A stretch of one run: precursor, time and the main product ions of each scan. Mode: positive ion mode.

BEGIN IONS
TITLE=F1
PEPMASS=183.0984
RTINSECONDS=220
95.0740 12
123.0812 14
141.9596 13
159.9303 17
159.9533 18
159.9743 20
160.9714 11
173.1368 11
177.9759 17
183.1019 100
END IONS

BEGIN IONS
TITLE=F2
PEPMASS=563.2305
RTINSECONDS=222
248.0908 5
249.1118 15
249.1436 6
251.1616 4
261.1042 4
337.1049 100
338.1044 17
338.2186 4
339.0895 5
365.1367 6
END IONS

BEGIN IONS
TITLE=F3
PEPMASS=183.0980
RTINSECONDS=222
97.0662 11
113.9515 18
117.0611 13
137.0924 10
159.9162 12
159.9722 20
163.1192 19
165.1306 12
177.9745 20
183.0986 100
END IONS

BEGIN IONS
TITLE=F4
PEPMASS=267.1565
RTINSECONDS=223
101.0583 4
105.0173 6
129.0562 5
187.0553 4
213.1192 5
235.0924 4
248.1190 4
249.1857 4
265.1301 13
267.1558 100
END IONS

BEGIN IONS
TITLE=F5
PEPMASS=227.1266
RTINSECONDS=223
93.0636 16
96.0871 22
147.1201 22
149.0589 100
171.1061 18
173.1302 19
181.0828 17
192.1521 27
209.1558 27
211.0842 19
END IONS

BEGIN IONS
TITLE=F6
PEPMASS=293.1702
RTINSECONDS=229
109.0639 13
109.1073 11
167.1140 10
207.1331 9
209.1188 12
225.0942 9
233.0663 12
249.1468 9
291.1457 10
293.1705 100
END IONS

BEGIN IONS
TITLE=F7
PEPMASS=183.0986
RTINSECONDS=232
97.0650 7
113.0210 5
121.0998 6
123.0450 7
141.9547 13
159.9121 8
159.9675 13
165.0791 6
167.1101 8
183.0976 100
END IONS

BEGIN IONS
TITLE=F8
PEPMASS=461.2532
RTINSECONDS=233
133.0855 5
163.0509 4
180.0562 4
233.0773 100
234.0416 5
234.0802 14
249.1443 8
250.1569 6
251.1621 29
291.1069 4
END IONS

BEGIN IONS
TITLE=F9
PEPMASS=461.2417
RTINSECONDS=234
133.0848 6
232.9997 7
233.0783 100
234.0807 32
235.0554 7
249.1172 6
249.1487 22
251.1620 65
299.1170 6
461.2442 6
END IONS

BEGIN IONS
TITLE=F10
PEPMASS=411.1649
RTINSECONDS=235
171.0598 8
185.1088 8
251.1572 18
253.0506 8
291.1136 9
292.1070 8
351.1424 17
409.2036 12
409.2401 15
411.1619 100
END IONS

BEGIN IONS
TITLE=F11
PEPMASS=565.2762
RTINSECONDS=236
251.1104 6
261.0753 4
261.1096 10
337.0223 6
337.1040 100
337.1652 5
338.1054 20
531.2884 5
563.2795 5
565.2837 6
END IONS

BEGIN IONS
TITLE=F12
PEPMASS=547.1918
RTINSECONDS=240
233.0759 19
234.0760 5
247.9325 2
261.1077 2
335.1647 2
337.1002 100
338.1068 19
339.1116 4
339.1908 2
388.2565 2
END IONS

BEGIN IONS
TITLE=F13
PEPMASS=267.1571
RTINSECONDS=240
93.0716 6
137.0997 5
149.0966 5
167.1084 5
181.1234 6
223.0595 5
249.1504 8
251.1999 15
265.1363 6
267.1537 100
END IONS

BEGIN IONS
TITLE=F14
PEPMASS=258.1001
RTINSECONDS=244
105.0364 57
106.0404 26
163.0724 91
164.0760 100
178.9992 20
197.0134 22
209.0740 20
215.0243 31
240.1277 30
258.1028 28
END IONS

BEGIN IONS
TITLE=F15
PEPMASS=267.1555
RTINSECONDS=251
93.0731 3
111.1136 5
183.1387 5
231.1653 4
247.2562 3
249.1508 5
249.1854 3
250.1438 3
251.1950 11
267.1550 100
END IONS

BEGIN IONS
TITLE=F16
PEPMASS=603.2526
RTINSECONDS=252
123.0444 3
259.0895 5
260.1162 3
261.1068 23
262.0957 3
365.1333 100
366.1380 24
367.1324 3
367.2101 3
368.1533 2
END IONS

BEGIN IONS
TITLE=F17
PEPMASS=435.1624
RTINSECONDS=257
125.0984 13
189.1127 27
227.1275 46
245.1370 100
397.2227 16
415.1980 13
415.2381 34
416.2387 11
433.2482 11
435.1644 74
END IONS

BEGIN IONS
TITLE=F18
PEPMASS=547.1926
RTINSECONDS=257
233.0750 13
234.0863 4
261.0783 6
261.1093 7
329.0518 6
337.0290 6
337.1038 100
338.1090 19
339.1118 6
388.7093 5
END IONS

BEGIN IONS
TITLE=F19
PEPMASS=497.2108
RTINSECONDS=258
201.1754 3
259.0921 30
260.0957 4
261.0468 4
261.1095 100
262.1142 12
346.1859 3
437.1705 3
463.3108 2
495.1469 2
END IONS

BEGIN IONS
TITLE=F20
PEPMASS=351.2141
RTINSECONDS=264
108.0403 3
153.0542 3
249.1064 3
277.2225 9
285.0920 6
333.1681 4
334.2137 5
349.1731 10
349.1980 15
351.2091 100
END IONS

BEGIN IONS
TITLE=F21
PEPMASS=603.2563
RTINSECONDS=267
233.0825 5
259.0828 6
261.1096 29
262.1042 5
291.1517 8
337.0984 10
365.1340 100
365.1804 6
366.1325 21
367.1443 6
END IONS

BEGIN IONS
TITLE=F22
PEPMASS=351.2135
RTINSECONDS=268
147.0771 4
173.0944 4
195.0951 4
218.1241 5
258.1092 4
333.3089 4
349.1608 9
349.1994 16
349.2682 4
351.2112 100
END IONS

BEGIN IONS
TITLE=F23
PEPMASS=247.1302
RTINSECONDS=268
121.0932 6
197.1201 6
205.0419 4
216.0244 2
247.1268 100
END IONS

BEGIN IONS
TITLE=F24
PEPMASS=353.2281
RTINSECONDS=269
107.0905 4
143.0701 3
163.0724 5
183.0923 6
275.1407 3
279.2186 3
313.0558 3
351.1412 8
351.2126 26
353.2274 100
END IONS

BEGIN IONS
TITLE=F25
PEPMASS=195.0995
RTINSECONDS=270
82.9885 33
83.0312 13
93.0354 14
97.9921 14
105.0308 20
139.0584 30
149.0611 38
177.1224 14
195.0963 100
END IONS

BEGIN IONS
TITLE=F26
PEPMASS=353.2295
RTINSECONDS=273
147.0704 15
149.0170 11
163.0722 16
217.0569 20
219.1788 11
222.0119 11
240.0903 12
337.2088 14
351.1431 13
351.2222 100
END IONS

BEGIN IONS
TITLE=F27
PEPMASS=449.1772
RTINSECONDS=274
149.0615 8
150.0317 6
229.0311 5
261.1098 9
291.1615 5
327.1322 16
429.2536 8
430.2425 6
447.2653 17
449.1805 100
END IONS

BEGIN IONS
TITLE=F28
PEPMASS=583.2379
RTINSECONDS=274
267.1526 100
337.0767 31
337.1063 47
343.1588 31
345.1489 44
371.1784 41
463.1800 30
465.1905 34
523.2156 96
581.3588 35
END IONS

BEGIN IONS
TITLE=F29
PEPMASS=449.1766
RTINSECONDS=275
105.0339 18
149.0231 50
149.0583 100
150.0664 12
193.0850 46
237.0727 22
341.1005 22
429.2497 12
447.2516 10
449.1804 36
END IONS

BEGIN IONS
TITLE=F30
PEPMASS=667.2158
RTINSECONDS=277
335.2206 2
337.1038 55
338.1040 11
353.0975 100
354.0454 3
354.1003 21
355.1052 3
END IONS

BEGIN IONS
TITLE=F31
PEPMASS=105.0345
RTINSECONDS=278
95.0454 13
105.0332 100
END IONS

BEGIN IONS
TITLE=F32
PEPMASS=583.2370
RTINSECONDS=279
261.1066 11
267.1524 26
337.0986 14
463.1826 13
523.1935 8
580.3391 8
581.1420 8
581.2405 11
581.3572 9
583.2377 100
END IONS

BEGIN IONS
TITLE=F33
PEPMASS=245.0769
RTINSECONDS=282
107.0906 5
117.0975 9
140.9518 8
149.1311 4
203.0252 8
203.0407 11
209.1547 11
227.1308 5
229.0990 6
245.0754 100
END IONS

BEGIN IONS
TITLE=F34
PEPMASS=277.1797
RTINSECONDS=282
113.1026 66
135.1193 63
153.0931 74
190.0923 65
197.1161 73
201.1367 63
215.1226 61
253.0997 62
259.1337 68
275.2613 100
END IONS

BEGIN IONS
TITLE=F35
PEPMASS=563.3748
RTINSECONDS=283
233.0797 6
251.1205 4
261.1116 4
261.1500 4
337.1026 4
353.1015 23
505.2924 4
525.1841 4
561.3246 11
563.3688 100
END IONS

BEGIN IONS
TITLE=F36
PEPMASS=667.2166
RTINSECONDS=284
169.0921 22
227.1419 30
337.1005 100
338.1011 23
351.2169 26
353.1013 95
354.0996 25
549.2311 50
609.2550 74
610.2654 21
END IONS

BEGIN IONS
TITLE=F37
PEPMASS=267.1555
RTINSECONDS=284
167.0685 5
208.1735 3
209.0963 6
229.0795 4
247.2127 4
248.1424 5
249.1528 3
250.1328 4
265.2192 5
267.1554 100
END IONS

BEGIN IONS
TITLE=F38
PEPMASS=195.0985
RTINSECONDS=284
105.0375 23
125.0987 22
136.1221 37
139.0496 30
153.0480 19
174.9631 21
187.0718 40
195.0956 100
END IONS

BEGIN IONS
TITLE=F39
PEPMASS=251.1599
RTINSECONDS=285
109.1073 89
113.0659 82
147.0700 100
177.0898 56
194.1002 21
211.0619 91
215.1301 68
234.1290 53
234.1385 89
235.1986 89
END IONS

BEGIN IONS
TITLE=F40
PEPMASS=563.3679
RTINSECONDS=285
229.1275 15
249.1415 12
251.1261 9
261.0862 12
262.1120 10
269.1348 14
337.1035 18
351.1869 9
373.2224 9
563.3691 100
END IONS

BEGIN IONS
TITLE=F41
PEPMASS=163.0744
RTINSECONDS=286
105.0339 25
163.0741 100
END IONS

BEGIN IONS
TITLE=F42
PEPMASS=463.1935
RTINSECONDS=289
199.1261 3
217.0920 4
233.0782 7
234.0715 3
243.0802 9
261.1096 12
347.1093 13
348.1140 3
461.2062 5
463.1885 100
END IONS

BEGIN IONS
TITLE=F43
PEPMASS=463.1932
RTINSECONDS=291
217.0927 8
253.0204 6
283.0948 6
341.1015 6
363.1728 8
401.0961 7
417.2055 6
443.2196 6
461.2495 6
463.1959 100
END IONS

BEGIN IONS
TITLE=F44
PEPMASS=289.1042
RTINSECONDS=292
111.0682 10
111.1206 7
135.0688 8
167.0529 7
211.0627 7
213.1461 7
251.1840 8
253.1923 10
271.1703 9
289.1053 100
END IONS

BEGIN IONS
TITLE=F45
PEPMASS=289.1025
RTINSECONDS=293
95.0834 17
105.0304 16
116.9661 16
171.0829 16
229.1410 17
247.0859 18
247.1380 18
282.1674 20
285.0629 19
289.1047 100
END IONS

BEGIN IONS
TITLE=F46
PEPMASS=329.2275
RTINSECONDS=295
149.0596 67
149.0966 19
265.1871 19
265.2245 36
266.2170 32
271.0779 20
293.2065 22
327.2273 23
327.2613 20
329.2253 100
END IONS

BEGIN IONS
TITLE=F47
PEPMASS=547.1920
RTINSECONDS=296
191.0956 3
233.0721 18
234.0742 4
261.1065 5
335.0421 3
335.0829 25
336.0821 4
337.0138 4
337.1004 100
338.1073 18
END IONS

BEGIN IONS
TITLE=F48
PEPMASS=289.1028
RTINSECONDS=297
96.0760 16
159.0311 23
165.1357 15
167.1051 16
176.1491 18
207.1397 13
217.1842 14
245.0565 12
253.0938 13
289.1033 100
END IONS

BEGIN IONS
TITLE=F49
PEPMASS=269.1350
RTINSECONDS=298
95.0886 4
121.0592 5
137.0868 4
151.0963 5
159.1194 4
223.0638 4
223.1727 4
229.0298 4
267.1429 16
269.1358 100
END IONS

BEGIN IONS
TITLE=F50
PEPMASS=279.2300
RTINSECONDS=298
95.0835 31
117.0745 32
135.1149 38
154.0948 44
181.1210 30
183.0036 31
233.1335 33
243.1665 45
273.1317 40
279.2260 100
END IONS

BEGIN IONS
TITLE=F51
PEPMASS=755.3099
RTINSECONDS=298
185.1341 4
195.1095 4
253.1526 9
455.2103 4
515.2167 4
575.2615 6
635.2654 9
695.2889 22
696.2974 10
755.3110 100
END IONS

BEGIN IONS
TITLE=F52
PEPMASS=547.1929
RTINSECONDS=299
133.9705 3
233.0799 12
263.1231 3
307.1033 4
335.1982 4
337.0101 6
337.1015 100
338.0173 3
338.1061 17
545.3383 3
END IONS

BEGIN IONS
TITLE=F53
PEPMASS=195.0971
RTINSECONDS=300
101.0626 13
190.0470 9
195.0947 100
END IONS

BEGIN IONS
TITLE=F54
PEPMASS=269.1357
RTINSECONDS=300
149.0388 9
151.1173 12
191.1049 9
195.1321 8
211.2036 11
226.9801 9
250.1460 9
251.1712 16
267.1569 13
269.1355 100
END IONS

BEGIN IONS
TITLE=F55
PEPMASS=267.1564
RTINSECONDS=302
79.0575 5
95.0496 8
163.0730 9
179.0172 8
217.0363 6
225.0650 5
231.1347 5
249.0932 6
249.1365 7
267.1557 100
END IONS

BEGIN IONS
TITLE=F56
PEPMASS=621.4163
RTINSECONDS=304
137.1302 44
228.8995 41
261.1098 82
307.0888 57
307.1552 92
337.1014 100
338.1022 74
365.1349 40
437.2235 41
455.9749 45
END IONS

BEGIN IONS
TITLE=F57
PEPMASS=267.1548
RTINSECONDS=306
95.0711 78
151.1106 56
152.1063 75
161.9907 100
175.0573 48
199.0075 61
201.0907 38
207.1010 58
213.0436 45
249.1416 85
END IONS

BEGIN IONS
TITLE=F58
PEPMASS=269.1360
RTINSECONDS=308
105.0293 10
113.0965 10
171.1173 12
199.0565 12
233.1500 9
263.0761 10
267.1180 9
267.1537 23
267.1790 10
269.1357 100
END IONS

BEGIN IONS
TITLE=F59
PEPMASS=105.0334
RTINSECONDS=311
95.0531 9
105.0341 100
END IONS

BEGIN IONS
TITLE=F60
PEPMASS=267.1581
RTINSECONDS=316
93.0743 48
95.0910 100
99.0426 43
119.0654 50
163.0786 42
183.0414 58
227.1685 41
249.1460 100
251.1984 54
265.1583 50
END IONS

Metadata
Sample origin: Homo sapiens
Instrument: maXis
Treatment: decomposition of donor body outdoors
Clinical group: deceased
Extract: 80% methanol
Material: skin swab
Method: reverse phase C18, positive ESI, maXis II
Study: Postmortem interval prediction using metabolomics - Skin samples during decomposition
